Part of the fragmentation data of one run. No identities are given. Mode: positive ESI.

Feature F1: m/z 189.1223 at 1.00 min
1) 86.092|100
2) 132.099|32
3) 143.116|21

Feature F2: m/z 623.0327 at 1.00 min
1) 269.937|4
2) 289.945|8
3) 311.946|4
4) 331.959|9
5) 351.958|7
6) 353.953|6
7) 373.961|4
8) 391.975|6
9) 393.971|26
10) 394.974|5
11) 413.976|18
12) 415.976|13
13) 416.963|5
14) 455.985|22
15) 456.991|4
16) 475.995|24
17) 477.991|37
18) 478.988|4
19) 494.011|4
20) 540.006|87
21) 541.007|11
22) 558.018|41
23) 559.015|7
24) 602.012|5
25) 623.032|100

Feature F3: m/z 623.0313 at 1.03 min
1) 105.981|4
2) 125.989|4
3) 204.969|4
4) 227.931|4
5) 243.125|5
6) 267.937|6
7) 269.997|6
8) 287.949|5
9) 289.944|6
10) 290.930|5
11) 311.952|6
12) 329.959|6
13) 331.957|16
14) 333.953|4
15) 351.959|7
16) 353.958|5
17) 391.972|4
18) 393.974|26
19) 413.977|16
20) 415.978|11
21) 455.992|24
22) 457.983|9
23) 476.001|17
24) 476.998|4
25) 477.994|38
26) 540.009|92
27) 541.008|15
28) 558.019|42
29) 559.007|6
30) 623.031|100

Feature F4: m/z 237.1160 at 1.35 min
1) 120.078|100
2) 121.079|13
3) 130.999|11
4) 149.009|11
5) 164.984|10
6) 177.001|5

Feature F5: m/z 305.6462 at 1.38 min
1) 70.061|26
2) 72.077|5
3) 83.055|10
4) 84.040|49
5) 84.074|6
6) 85.024|5
7) 86.092|6
8) 102.051|7
9) 110.068|100
10) 111.073|9
11) 122.062|4
12) 129.098|5
13) 130.060|4
14) 130.083|6
15) 167.079|6
16) 169.133|8
17) 176.080|12
18) 194.092|4
19) 195.080|8
20) 204.073|7
21) 215.140|29
22) 221.101|28
23) 249.098|18
24) 250.083|7
25) 267.110|14

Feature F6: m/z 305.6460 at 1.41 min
1) 70.060|23
2) 84.040|51
3) 102.051|22
4) 110.068|100
5) 111.072|6
6) 156.077|4
7) 166.059|8
8) 167.078|7
9) 169.130|6
10) 176.080|13
11) 194.091|9
12) 215.140|25
13) 221.102|35
14) 222.105|5
15) 235.118|12
16) 239.113|5
17) 249.097|20
18) 263.112|6
19) 267.108|19

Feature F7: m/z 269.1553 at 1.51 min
1) 83.055|4
2) 84.040|7
3) 84.077|30
4) 91.050|26
5) 110.067|6
6) 112.047|10
7) 119.045|33
8) 120.077|6
9) 128.081|6
10) 129.100|74
11) 130.102|5
12) 130.999|6
13) 136.073|100
14) 137.075|13
15) 147.041|15
16) 149.010|5
17) 177.007|4
18) 222.124|6
19) 223.105|4
20) 229.155|5
21) 239.150|19
22) 240.134|19
23) 246.181|9

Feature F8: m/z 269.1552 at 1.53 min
1) 84.039|10
2) 84.076|23
3) 91.049|22
4) 110.068|11
5) 119.045|19
6) 120.049|5
7) 120.078|7
8) 129.100|51
9) 130.103|7
10) 130.999|5
11) 136.073|100
12) 137.077|5
13) 147.041|13
14) 147.111|4
15) 177.004|7
16) 239.151|10
17) 240.137|10
18) 256.166|4
19) 257.162|4
20) 258.144|5

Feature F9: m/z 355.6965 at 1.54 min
1) 70.059|10
2) 84.040|8
3) 84.076|22
4) 86.091|6
5) 102.051|6
6) 110.067|24
7) 129.099|100
8) 147.109|4
9) 195.111|5
10) 215.138|6
11) 222.124|5
12) 239.112|5
13) 240.133|22
14) 258.145|8

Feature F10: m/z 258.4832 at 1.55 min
1) 70.060|23
2) 72.076|4
3) 74.055|5
4) 82.025|5
5) 84.039|10
6) 84.076|64
7) 85.035|7
8) 86.092|17
9) 87.050|7
10) 101.014|4
11) 104.048|15
12) 110.066|6
13) 113.068|8
14) 127.048|39
15) 129.099|100
16) 130.084|22
17) 147.110|26
18) 155.044|12
19) 167.079|8
20) 172.072|5
21) 175.118|4
22) 181.095|6
23) 183.149|7
24) 186.121|4
25) 195.074|8
26) 210.085|8
27) 210.157|4
28) 226.154|31
29) 227.112|13
30) 228.169|4
31) 236.139|5
32) 236.167|5
33) 238.082|4
34) 246.181|13
35) 255.112|8
36) 256.164|4

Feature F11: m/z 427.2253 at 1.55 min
1) 70.060|17
2) 84.041|7
3) 84.076|16
4) 86.091|7
5) 102.051|15
6) 110.068|100
7) 111.070|6
8) 129.098|32
9) 130.084|20
10) 138.067|5
11) 147.111|21
12) 171.112|6
13) 178.132|15
14) 199.107|15
15) 206.128|5
16) 215.138|10
17) 223.156|45
18) 224.161|4
19) 227.101|16
20) 231.095|5
21) 251.150|43
22) 252.155|11
23) 258.142|17
24) 276.154|9
25) 290.162|18
26) 316.175|5
27) 334.183|4
28) 352.200|24
29) 353.204|6
30) 356.154|6
31) 387.186|7
32) 405.202|5

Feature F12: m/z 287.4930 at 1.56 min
1) 70.060|71
2) 71.062|7
3) 72.075|10
4) 84.041|27
5) 84.075|47
6) 86.091|16
7) 98.055|8
8) 102.051|12
9) 110.068|34
10) 126.063|18
11) 129.099|100
12) 130.085|11
13) 136.074|25
14) 141.101|8
15) 147.110|21
16) 151.084|7
17) 152.056|14
18) 155.082|8
19) 156.076|9
20) 157.104|20
21) 173.091|10
22) 183.112|7
23) 199.108|9
24) 209.086|7
25) 215.141|8
26) 223.156|9
27) 226.119|8
28) 227.113|10
29) 229.156|8
30) 240.131|19
31) 251.116|10
32) 251.145|9
33) 258.147|12
34) 268.176|12
35) 269.129|12
36) 285.205|10

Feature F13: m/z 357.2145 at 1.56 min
1) 70.060|20
2) 84.040|13
3) 84.076|39
4) 86.092|11
5) 101.104|4
6) 102.050|8
7) 110.068|34
8) 129.064|6
9) 129.100|100
10) 130.084|8
11) 130.104|6
12) 136.060|5
13) 140.071|4
14) 147.111|7
15) 171.109|5
16) 181.096|7
17) 183.109|4
18) 187.144|6
19) 195.084|6
20) 215.139|6
21) 222.123|8
22) 227.108|7
23) 239.114|4
24) 240.135|17
25) 244.130|10
26) 246.181|6
27) 258.144|15
28) 267.109|6
29) 270.069|9
30) 273.046|4
31) 339.208|5
32) 340.193|4

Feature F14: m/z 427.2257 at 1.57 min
1) 70.061|5
2) 84.039|11
3) 84.076|23
4) 86.094|5
5) 102.049|19
6) 110.068|100
7) 111.071|9
8) 129.100|17
9) 130.084|11
10) 138.065|8
11) 147.110|15
12) 171.112|6
13) 178.131|20
14) 199.107|23
15) 200.112|5
16) 215.138|7
17) 223.156|58
18) 224.156|6
19) 227.102|21
20) 240.133|6
21) 244.129|4
22) 251.151|46
23) 252.147|7
24) 258.143|14
25) 259.146|4
26) 276.159|11
27) 290.163|14
28) 316.176|8
29) 328.151|8
30) 352.200|23
31) 353.197|5
32) 356.144|14
33) 387.190|8

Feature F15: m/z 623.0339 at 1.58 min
1) 125.988|5
2) 245.935|4
3) 255.054|7
4) 269.937|4
5) 287.950|5
6) 289.941|6
7) 290.930|5
8) 291.938|4
9) 311.948|4
10) 331.953|12
11) 333.949|6
12) 351.961|5
13) 353.954|7
14) 373.957|4
15) 393.972|18
16) 413.981|21
17) 415.974|8
18) 455.988|18
19) 457.986|10
20) 475.995|21
21) 477.992|37
22) 478.990|4
23) 540.006|84
24) 541.011|16
25) 558.015|26
26) 559.025|4
27) 623.035|100

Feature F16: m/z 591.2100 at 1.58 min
1) 70.060|12
2) 104.050|6
3) 126.008|6
4) 152.053|7
5) 185.053|6
6) 203.064|8
7) 213.086|16
8) 230.114|100
9) 231.058|7
10) 231.079|6
11) 255.055|10
12) 289.003|9
13) 307.010|5
14) 375.039|10

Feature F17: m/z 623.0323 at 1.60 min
1) 255.053|6
2) 267.944|5
3) 269.939|5
4) 287.946|5
5) 289.942|5
6) 290.925|4
7) 329.960|5
8) 331.955|14
9) 333.953|5
10) 351.959|7
11) 353.956|6
12) 391.982|6
13) 393.973|23
14) 395.966|7
15) 413.977|14
16) 415.975|16
17) 416.954|6
18) 455.987|19
19) 457.983|5
20) 475.994|29
21) 476.991|5
22) 477.991|32
23) 494.002|5
24) 540.007|97
25) 541.012|17
26) 542.009|4
27) 558.016|38
28) 559.017|7
29) 623.032|100

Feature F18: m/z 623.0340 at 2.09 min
1) 125.990|5
2) 186.963|5
3) 268.984|5
4) 290.928|5
5) 309.952|5
6) 331.955|9
7) 332.930|4
8) 351.954|6
9) 353.950|4
10) 371.964|4
11) 373.969|5
12) 393.972|23
13) 395.966|5
14) 413.977|20
15) 415.975|15
16) 455.990|24
17) 475.992|22
18) 477.991|38
19) 520.004|6
20) 540.010|100
21) 541.012|9
22) 558.020|36
23) 623.034|87

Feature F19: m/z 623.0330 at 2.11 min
1) 274.931|4
2) 289.945|8
3) 290.926|7
4) 291.936|4
5) 329.958|5
6) 331.953|15
7) 349.963|6
8) 351.964|14
9) 353.957|10
10) 373.962|6
11) 393.972|28
12) 394.977|5
13) 411.987|7
14) 413.977|15
15) 414.959|4
16) 415.971|15
17) 455.991|15
18) 475.997|24
19) 477.992|43
20) 478.998|4
21) 540.007|100
22) 541.007|10
23) 558.017|30
24) 559.031|4
25) 602.023|6
26) 623.033|77

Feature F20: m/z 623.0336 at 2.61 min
1) 125.986|4
2) 269.936|7
3) 274.935|4
4) 287.947|4
5) 289.943|5
6) 290.926|5
7) 291.941|6
8) 292.924|5
9) 309.951|5
10) 311.946|6
11) 331.957|18
12) 333.959|5
13) 351.959|14
14) 352.960|4
15) 353.957|5
16) 373.965|8
17) 393.973|23
18) 411.983|5
19) 413.981|17
20) 415.973|18
21) 416.967|6
22) 455.989|25
23) 457.992|5
24) 475.994|31
25) 476.998|5
26) 477.991|30
27) 494.013|6
28) 496.006|4
29) 540.008|100
30) 541.007|9
31) 558.017|33
32) 602.022|5
33) 623.035|80

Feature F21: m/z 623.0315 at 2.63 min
1) 267.940|4
2) 289.948|6
3) 291.940|6
4) 329.959|5
5) 331.953|9
6) 349.968|5
7) 351.960|8
8) 353.961|7
9) 393.973|19
10) 413.977|15
11) 415.976|15
12) 455.987|15
13) 457.985|7
14) 475.994|21
15) 476.989|5
16) 477.990|25
17) 494.010|4
18) 540.007|100
19) 541.005|13
20) 558.021|31
21) 623.032|60

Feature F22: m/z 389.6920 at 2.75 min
1) 70.060|36
2) 84.041|11
3) 86.093|9
4) 102.052|9
5) 110.068|100
6) 111.069|9
7) 129.062|6
8) 129.098|10
9) 132.097|5
10) 156.074|10
11) 162.102|6
12) 195.077|6
13) 199.107|20
14) 213.083|6
15) 215.139|40
16) 221.105|16
17) 227.102|20
18) 231.100|12
19) 235.121|10
20) 239.111|8
21) 243.130|6
22) 249.099|7
23) 267.109|13
24) 334.186|5
25) 352.201|10
26) 354.174|8
27) 354.675|6
28) 356.151|8
29) 378.144|10
30) 379.145|5

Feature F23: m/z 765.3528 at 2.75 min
1) 240.097|5
2) 244.129|30
3) 245.132|6
4) 255.055|4
5) 297.122|12
6) 314.149|12
7) 341.183|100
8) 342.185|15
9) 343.186|4
10) 408.151|6
11) 425.181|15

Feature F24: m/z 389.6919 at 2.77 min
1) 70.060|42
2) 84.039|10
3) 86.090|4
4) 102.051|8
5) 110.068|100
6) 129.062|5
7) 129.099|4
8) 132.101|5
9) 136.061|4
10) 141.099|8
11) 156.073|5
12) 159.079|4
13) 162.102|5
14) 199.108|21
15) 215.139|38
16) 216.140|5
17) 221.104|13
18) 227.103|20
19) 231.096|6
20) 233.109|5
21) 235.119|5
22) 239.112|5
23) 247.107|4
24) 249.101|7
25) 267.107|11
26) 334.191|5
27) 352.199|4
28) 354.173|8
29) 354.672|4
30) 356.146|15
31) 378.140|13

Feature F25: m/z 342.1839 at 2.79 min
1) 70.061|9
2) 72.077|8
3) 83.054|8
4) 84.077|27
5) 86.091|17
6) 110.068|100
7) 125.067|6
8) 129.101|31
9) 136.059|6
10) 136.074|8
11) 141.060|6
12) 147.111|8
13) 155.079|14
14) 166.059|6
15) 181.107|10
16) 191.119|6
17) 236.184|7
18) 254.161|6
19) 254.190|5
20) 276.173|6
21) 280.166|15
22) 281.167|7

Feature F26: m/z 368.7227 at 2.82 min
1) 70.060|46
2) 84.076|34
3) 86.092|11
4) 98.054|5
5) 101.104|5
6) 110.067|18
7) 129.099|100
8) 130.084|8
9) 130.101|8
10) 131.078|8
11) 136.074|4
12) 141.101|11
13) 147.110|7
14) 159.077|4
15) 181.097|4
16) 209.126|5
17) 226.155|35
18) 227.102|6
19) 227.153|5
20) 244.166|25
21) 254.153|5
22) 323.206|6

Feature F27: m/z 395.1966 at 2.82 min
1) 70.060|13
2) 72.076|9
3) 84.039|5
4) 84.078|11
5) 86.054|5
6) 88.035|7
7) 96.041|5
8) 110.068|10
9) 112.049|5
10) 113.069|7
11) 115.082|6
12) 120.078|100
13) 121.083|8
14) 129.097|19
15) 133.062|5
16) 136.061|19
17) 141.063|9
18) 147.110|7
19) 152.057|8
20) 166.082|8
21) 186.122|6
22) 187.104|6
23) 203.063|5
24) 203.103|7
25) 207.114|6
26) 209.093|5
27) 221.133|5
28) 226.154|7
29) 237.125|14
30) 244.171|6
31) 249.121|7
32) 281.125|7
33) 323.202|5
34) 338.148|10
35) 339.152|8
36) 345.192|5

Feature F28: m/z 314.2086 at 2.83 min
1) 70.059|25
2) 72.075|14
3) 84.039|8
4) 84.076|15
5) 86.090|5
6) 104.051|5
7) 110.068|17
8) 119.043|5
9) 126.054|7
10) 129.100|32
11) 147.107|5
12) 175.116|10
13) 197.129|6
14) 199.103|5
15) 215.139|100
16) 216.136|8
17) 229.157|14
18) 240.138|5
19) 254.160|10
20) 289.128|5
21) 314.205|6

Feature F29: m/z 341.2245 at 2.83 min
1) 70.060|10
2) 84.037|5
3) 84.077|21
4) 86.092|22
5) 102.050|12
6) 110.067|100
7) 111.074|7
8) 113.069|8
9) 120.077|7
10) 129.101|17
11) 132.099|6
12) 136.076|8
13) 139.083|5
14) 141.061|6
15) 147.109|6
16) 155.083|6
17) 156.073|14
18) 181.110|6
19) 185.128|6
20) 204.131|6
21) 209.100|9
22) 221.110|7
23) 221.153|6
24) 226.124|8
25) 228.120|6
26) 229.155|12
27) 268.141|7
28) 272.130|7
29) 274.226|5
30) 276.166|11
31) 277.177|6
32) 280.166|18
33) 299.159|5
34) 309.145|13

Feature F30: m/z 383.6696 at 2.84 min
1) 70.059|12
2) 84.040|22
3) 84.075|44
4) 86.090|25
5) 87.050|8
6) 88.035|52
7) 110.067|25
8) 120.077|18
9) 126.052|10
10) 129.099|100
11) 130.081|8
12) 136.036|8
13) 136.072|86
14) 137.076|16
15) 139.085|8
16) 143.040|8
17) 147.112|8
18) 171.077|16
19) 181.058|10
20) 182.043|10
21) 185.054|22
22) 187.106|27
23) 193.094|18
24) 199.074|9
25) 203.066|15
26) 215.103|8
27) 223.113|9
28) 231.057|8
29) 240.135|34
30) 241.136|12
31) 258.148|14
32) 260.198|19
33) 268.129|14
34) 276.158|11
35) 371.232|10
36) 375.221|8

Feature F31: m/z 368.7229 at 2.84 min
1) 70.061|29
2) 84.040|6
3) 84.076|47
4) 86.092|26
5) 110.067|41
6) 115.083|6
7) 116.067|7
8) 120.077|9
9) 129.100|100
10) 130.082|7
11) 130.102|5
12) 131.080|7
13) 136.072|19
14) 137.080|5
15) 141.102|7
16) 147.110|15
17) 178.129|5
18) 181.131|9
19) 199.107|8
20) 200.136|6
21) 210.117|5
22) 213.050|5
23) 223.154|20
24) 226.156|29
25) 227.157|8
26) 234.123|6
27) 236.137|5
28) 242.074|5
29) 244.167|32
30) 251.149|15
31) 260.198|6
32) 280.139|5
33) 323.210|5
34) 348.172|7
35) 355.194|5
36) 366.181|5

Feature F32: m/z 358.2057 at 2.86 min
1) 70.060|56
2) 72.076|24
3) 84.040|35
4) 84.077|52
5) 86.091|63
6) 87.093|7
7) 101.067|7
8) 102.052|9
9) 110.068|100
10) 111.071|8
11) 120.081|8
12) 129.099|63
13) 130.085|28
14) 136.074|18
15) 141.100|16
16) 147.109|17
17) 155.078|9
18) 157.095|20
19) 167.079|15
20) 173.127|18
21) 175.106|7
22) 181.099|16
23) 183.118|9
24) 186.119|10
25) 195.076|10
26) 209.091|9
27) 216.094|9
28) 226.119|10
29) 238.116|7
30) 244.126|11
31) 244.166|14
32) 246.181|14
33) 249.097|7
34) 284.129|7
35) 297.153|7
36) 299.175|10

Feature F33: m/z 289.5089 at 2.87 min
1) 70.061|12
2) 71.063|5
3) 72.076|26
4) 74.056|15
5) 84.076|38
6) 86.092|46
7) 87.095|7
8) 110.067|13
9) 115.083|7
10) 116.068|20
11) 120.076|15
12) 129.099|100
13) 130.100|9
14) 136.072|37
15) 137.078|7
16) 142.103|4
17) 142.122|9
18) 143.082|5
19) 147.115|7
20) 157.104|4
21) 158.089|7
22) 161.089|8
23) 171.110|6
24) 175.118|44
25) 187.140|5
26) 188.071|6
27) 198.127|5
28) 202.124|7
29) 206.092|5
30) 216.134|13
31) 226.145|5
32) 261.131|5

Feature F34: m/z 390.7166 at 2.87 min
1) 70.060|29
2) 71.063|13
3) 72.076|8
4) 84.040|28
5) 84.076|16
6) 86.093|28
7) 102.051|41
8) 110.068|100
9) 112.083|12
10) 116.065|9
11) 124.086|8
12) 129.062|10
13) 129.098|32
14) 130.084|10
15) 132.100|15
16) 141.064|14
17) 141.100|25
18) 147.112|11
19) 150.053|8
20) 159.075|11
21) 166.061|9
22) 167.081|11
23) 169.096|25
24) 187.067|9
25) 195.076|17
26) 199.107|14
27) 215.137|33
28) 221.104|16
29) 227.103|18
30) 231.099|16
31) 235.120|9
32) 243.133|12
33) 281.128|8
34) 298.138|13
35) 354.671|9
36) 378.146|11

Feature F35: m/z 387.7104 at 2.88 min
1) 70.060|39
2) 84.040|33
3) 84.075|19
4) 86.090|15
5) 102.050|37
6) 110.068|100
7) 115.083|8
8) 129.064|18
9) 129.099|34
10) 130.083|7
11) 136.064|14
12) 141.063|8
13) 141.099|10
14) 143.114|7
15) 147.111|13
16) 156.075|8
17) 159.074|19
18) 166.060|9
19) 167.084|8
20) 169.096|11
21) 175.118|7
22) 187.070|13
23) 199.106|8
24) 215.141|28
25) 221.102|14
26) 227.101|21
27) 231.098|10
28) 235.120|10
29) 239.108|9
30) 244.164|15
31) 249.099|7
32) 263.116|7
33) 298.141|9
34) 321.177|7
35) 354.172|8
36) 386.179|10

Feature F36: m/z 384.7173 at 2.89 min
1) 70.060|38
2) 84.040|17
3) 84.076|20
4) 86.092|9
5) 88.035|7
6) 102.051|29
7) 110.068|15
8) 120.078|7
9) 129.099|18
10) 130.081|11
11) 136.074|16
12) 137.077|5
13) 141.099|7
14) 147.111|30
15) 155.079|46
16) 173.090|43
17) 175.121|5
18) 183.078|5
19) 183.113|9
20) 183.150|34
21) 187.110|7
22) 193.094|5
23) 197.093|5
24) 211.108|7
25) 211.144|27
26) 212.145|7
27) 226.153|17
28) 244.167|100
29) 245.170|11
30) 285.179|6
31) 296.162|5
32) 313.185|14
33) 325.187|24
34) 341.182|13
35) 358.209|16
36) 359.211|5

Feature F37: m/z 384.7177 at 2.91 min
1) 70.060|42
2) 84.040|26
3) 84.077|30
4) 86.091|14
5) 88.036|7
6) 102.051|42
7) 110.062|12
8) 120.079|5
9) 129.099|35
10) 130.085|13
11) 136.074|21
12) 141.100|5
13) 147.110|27
14) 155.079|42
15) 173.090|39
16) 183.078|6
17) 183.147|49
18) 185.055|5
19) 195.077|5
20) 211.145|29
21) 212.146|6
22) 226.154|13
23) 228.133|6
24) 240.134|9
25) 244.165|100
26) 245.170|11
27) 260.194|6
28) 285.177|10
29) 296.164|5
30) 313.190|11
31) 325.189|27
32) 326.195|6
33) 341.183|14
34) 358.211|18
35) 359.217|6
36) 369.178|6

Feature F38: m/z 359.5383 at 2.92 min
1) 70.060|16
2) 84.039|20
3) 84.077|28
4) 86.093|31
5) 102.051|13
6) 110.069|100
7) 111.072|9
8) 127.083|9
9) 129.100|45
10) 130.105|6
11) 136.071|14
12) 147.110|10
13) 155.088|6
14) 157.059|7
15) 159.087|7
16) 169.096|6
17) 175.119|14
18) 181.099|28
19) 192.078|7
20) 201.121|8
21) 209.101|29
22) 226.112|6
23) 229.156|16
24) 244.130|10
25) 244.170|8
26) 248.149|6
27) 258.099|6
28) 266.168|11
29) 343.217|5

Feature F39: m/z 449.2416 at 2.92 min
1) 70.060|8
2) 74.056|5
3) 83.056|5
4) 84.076|22
5) 86.092|15
6) 102.050|14
7) 110.067|100
8) 116.066|9
9) 120.080|5
10) 129.100|67
11) 132.098|12
12) 138.061|6
13) 155.081|7
14) 159.081|8
15) 178.135|18
16) 181.057|9
17) 185.059|5
18) 201.120|9
19) 202.075|5
20) 203.101|5
21) 213.119|5
22) 217.080|13
23) 223.155|32
24) 224.164|7
25) 226.152|6
26) 229.117|12
27) 230.077|7
28) 231.098|6
29) 243.134|7
30) 245.082|6
31) 251.150|25
32) 305.180|7
33) 343.165|12
34) 348.170|10
35) 366.177|13
36) 434.245|5

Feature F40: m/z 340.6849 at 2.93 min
1) 70.060|33
2) 74.057|5
3) 84.040|8
4) 84.076|34
5) 86.092|8
6) 87.051|9
7) 102.051|6
8) 110.067|45
9) 120.077|100
10) 121.081|15
11) 129.099|33
12) 130.084|29
13) 132.096|5
14) 136.073|12
15) 144.080|22
16) 147.110|34
17) 156.077|11
18) 157.098|5
19) 159.080|6
20) 162.089|20
21) 166.060|5
22) 171.109|15
23) 172.116|5
24) 175.111|13
25) 181.097|21
26) 185.092|9
27) 195.082|5
28) 207.112|75
29) 208.117|9
30) 212.136|8
31) 230.149|6
32) 248.163|32
33) 272.135|12
34) 280.164|5
35) 282.144|7
36) 287.170|6

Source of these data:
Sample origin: Homo sapiens
Instrument: maXis
Extract: ethyl acetate and methanol
Material: sputum
Clinical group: cystic fibrosis
Method: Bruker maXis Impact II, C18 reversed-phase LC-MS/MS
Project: Longitudinal CF Sputum Samples
